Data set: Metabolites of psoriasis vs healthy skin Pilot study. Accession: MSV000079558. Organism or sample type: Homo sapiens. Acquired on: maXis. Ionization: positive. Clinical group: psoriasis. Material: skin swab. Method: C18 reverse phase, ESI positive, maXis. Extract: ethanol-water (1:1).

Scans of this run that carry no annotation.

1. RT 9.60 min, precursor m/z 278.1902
82.9411 38
117.0711 32
140.0694 34
184.8844 27
191.0823 16
191.1482 33
200.9256 24
205.0010 30
218.1064 23
223.1735 27
233.1300 25
234.1418 39
237.0620 15
251.1712 22
259.9036 16
278.1924 100

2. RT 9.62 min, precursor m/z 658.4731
81.0314 29
100.0816 28
115.1150 44
135.1030 30
173.1559 100
205.1976 25
214.1582 41
231.2279 25
243.1831 33
249.1980 25
299.7232 31
307.1754 25
309.2729 33
312.9370 25
345.2324 28
389.2519 26
411.3499 32
465.3854 33
489.4254 30
596.4596 27
602.4316 27
656.4819 32

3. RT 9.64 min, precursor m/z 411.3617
87.0425 21
95.0841 17
97.1011 20
109.1003 16
113.0622 18
140.1166 13
158.9571 14
169.1019 13
173.0907 12
177.1604 15
240.9036 13
241.2060 13
242.8390 18
262.1423 16
284.8080 14
292.1245 13
331.3064 14
345.2397 12
379.2488 19
393.3730 14
409.2340 17
411.3649 100

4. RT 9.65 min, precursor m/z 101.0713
100.5077 33
101.0704 100

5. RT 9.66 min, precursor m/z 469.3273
90.9809 23
98.1203 28
111.1173 17
121.0994 21
175.1444 19
189.0075 24
200.9479 26
284.8252 21
304.8102 18
316.1555 18
319.2950 22
329.1780 23
330.0298 16
352.8417 23
374.2667 17
381.7921 17
422.2116 20
424.7562 24
466.5261 22
467.4957 22
467.5457 24
469.3290 100

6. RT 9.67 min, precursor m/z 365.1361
80.9489 25
89.0589 19
125.0292 32
151.0962 20
158.9618 27
159.1198 24
184.8865 21
186.0077 27
198.0474 20
200.8916 20
217.0271 20
226.9502 19
296.8763 19
298.8629 19
309.1605 22
320.8528 19
325.2906 14
346.9219 6
347.6962 10
363.2346 26
365.1395 100

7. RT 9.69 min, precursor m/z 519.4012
115.0749 11
155.1057 10
182.8734 10
188.9011 11
190.9009 28
201.1115 8
208.9132 8
216.9218 17
218.0212 8
226.9490 9
236.9120 8
263.1639 45
264.1618 24
288.8648 7
308.8427 17
347.2332 6
351.0406 6
379.3065 8
507.9270 7
517.3702 8
517.4108 8
519.4028 100

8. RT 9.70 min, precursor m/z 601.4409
125.1360 27
147.0093 25
157.0827 28
158.9619 30
198.0811 25
200.9531 27
226.9509 32
243.0991 25
252.8785 26
288.8716 25
315.1566 25
317.1739 100
319.1911 42
341.0598 25
348.2267 32
398.3881 28
411.3748 25
412.6753 27
455.7220 25
559.5196 40
599.4484 65
601.4377 91

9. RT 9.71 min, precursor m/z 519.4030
82.9412 16
90.9744 15
115.0751 11
150.9329 27
158.9658 19
184.9171 12
188.9068 12
190.9012 14
200.8667 14
226.9524 12
244.8414 14
253.0907 14
263.1611 87
263.1983 20
264.1607 14
304.8351 15
352.8051 24
352.9022 12
367.0341 11
406.8209 12
517.3521 17
519.4008 100

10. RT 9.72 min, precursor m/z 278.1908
80.9473 27
90.9849 21
91.0531 19
105.0746 24
117.1078 3
149.0242 22
155.0919 27
165.0677 5
193.1022 22
194.1948 18
210.0558 30
212.9614 18
213.8151 12
218.1037 25
220.8722 7
233.1303 33
251.9124 17
253.9897 26
278.1930 100

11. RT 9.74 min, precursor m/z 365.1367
134.9368 7
158.9347 16
163.0029 21
185.9405 15
216.9282 13
226.9504 30
227.9539 19
242.8362 20
252.8842 21
283.0498 8
320.8644 23
331.7303 25
342.0745 18
347.1895 30
360.9810 2
363.2622 22
365.1343 100

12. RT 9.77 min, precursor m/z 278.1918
94.8944 16
103.8859 31
149.0194 26
167.0814 39
167.1148 40
167.8558 52
168.8127 22
179.0869 43
191.0876 32
205.0924 44
222.1178 30
233.1348 60
251.9157 32
278.1927 100

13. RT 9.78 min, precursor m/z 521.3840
96.9210 22
124.0887 25
155.1406 21
190.8995 36
216.9247 33
250.2429 27
252.8788 23
262.2520 23
280.2638 22
283.1667 33
302.1684 30
314.2855 26
317.2104 25
349.2370 21
352.9022 32
352.9433 23
355.2832 49
356.2825 22
364.3691 21
406.7327 27
408.8805 44
521.3793 100

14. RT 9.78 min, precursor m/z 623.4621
90.9754 15
148.9417 13
151.1136 12
155.0861 12
175.1185 13
190.9067 16
211.0934 52
212.1021 12
234.9093 17
307.2626 12
352.9059 11
361.2075 11
395.3641 15
396.3636 21
417.7678 13
589.3828 12
593.6666 12
612.4859 12
616.9612 12
619.5167 16
621.4471 15
623.4623 100

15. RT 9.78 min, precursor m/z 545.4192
90.9792 50
101.0689 45
153.1242 41
184.8886 43
195.1351 38
206.8927 38
217.1242 46
233.1181 32
263.1603 91
263.2057 49
282.2508 38
284.2717 52
295.8571 35
311.2585 39
313.2784 45
337.1068 77
458.7025 33
499.8864 33
505.3370 36
542.6367 41
543.3919 62
545.4217 100

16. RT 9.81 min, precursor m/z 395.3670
91.0530 21
116.1094 20
119.0887 21
135.1213 14
145.1031 15
157.1126 14
158.9669 55
161.1349 22
162.0851 18
168.0384 14
173.1356 33
187.1402 14
201.1652 19
226.9505 34
253.1948 16
284.8179 17
289.2975 14
290.2959 19
349.1883 16
371.1162 14
379.3097 17
395.3642 100

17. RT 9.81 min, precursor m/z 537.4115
125.1027 15
172.1399 11
175.0157 16
184.8908 14
216.9190 11
257.2472 14
270.2506 19
282.2874 11
285.8061 18
286.8278 14
311.2546 11
321.1630 11
373.6904 12
413.2975 12
420.7795 11
467.7941 17
473.9584 13
493.4033 12
513.1106 12
534.4217 11
534.6221 15
537.4133 100

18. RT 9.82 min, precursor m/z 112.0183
90.5056 39
98.9274 18
107.0111 51
108.5208 100
109.5160 64

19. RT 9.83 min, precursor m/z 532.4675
80.9471 9
151.1132 8
158.9651 9
171.1343 8
184.8913 9
222.9297 6
226.9472 13
241.1500 11
268.2603 7
269.2511 8
274.9404 7
283.2729 9
332.9033 6
352.7892 7
360.9420 7
362.9427 8
385.2567 6
460.8539 5
524.1288 5
529.3890 6
530.3764 7
532.4698 100

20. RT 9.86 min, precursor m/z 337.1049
82.9447 64
90.9790 97
107.0439 77
132.9830 57
165.1261 100
190.9008 57
196.0939 72
207.0123 27
222.9061 36
237.1199 61
268.1530 63
289.8859 57
290.2075 83
294.9749 93
308.9124 53
335.1889 63

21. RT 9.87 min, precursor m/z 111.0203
93.0711 100

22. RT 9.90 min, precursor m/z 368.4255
90.9772 18
135.0013 17
181.0018 13
184.8919 27
202.8991 16
217.0245 10
226.9492 12
248.1464 12
252.8692 11
258.0674 9
299.2311 2
332.3239 11
366.1317 11
368.4273 100

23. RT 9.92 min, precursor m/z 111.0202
78.9547 9
93.0826 22
97.0051 91
100.1134 24
102.0662 35
106.0140 100
109.0181 90

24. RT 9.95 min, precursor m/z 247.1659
124.0420 20
124.0867 100
125.0937 30
125.9534 7
136.9739 17
165.1083 26
189.1098 27
190.7855 11
191.1316 24
206.1438 50

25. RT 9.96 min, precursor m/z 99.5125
74.9368 10
78.9970 8
79.0158 44
82.0095 8
88.0049 40
88.0225 100
89.0006 24
91.0245 9
97.0096 73
97.0282 55
98.0071 56

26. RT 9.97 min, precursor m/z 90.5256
74.9388 4
78.9984 7
79.0179 47
80.0322 6
87.9872 7
88.0225 100
89.0027 5
89.0219 7

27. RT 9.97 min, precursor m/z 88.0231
87.9555 57
87.9872 33
88.0256 100
88.0487 36

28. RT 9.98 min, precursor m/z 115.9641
92.9464 60
97.0735 49
98.9471 36
98.9610 30
100.0258 32
100.0775 53
115.9665 100

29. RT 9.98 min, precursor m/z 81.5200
78.9934 24
79.0170 100
79.5213 59

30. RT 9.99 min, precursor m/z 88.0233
77.0008 48
86.0059 49
88.0228 100

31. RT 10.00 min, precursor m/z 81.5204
79.0172 100
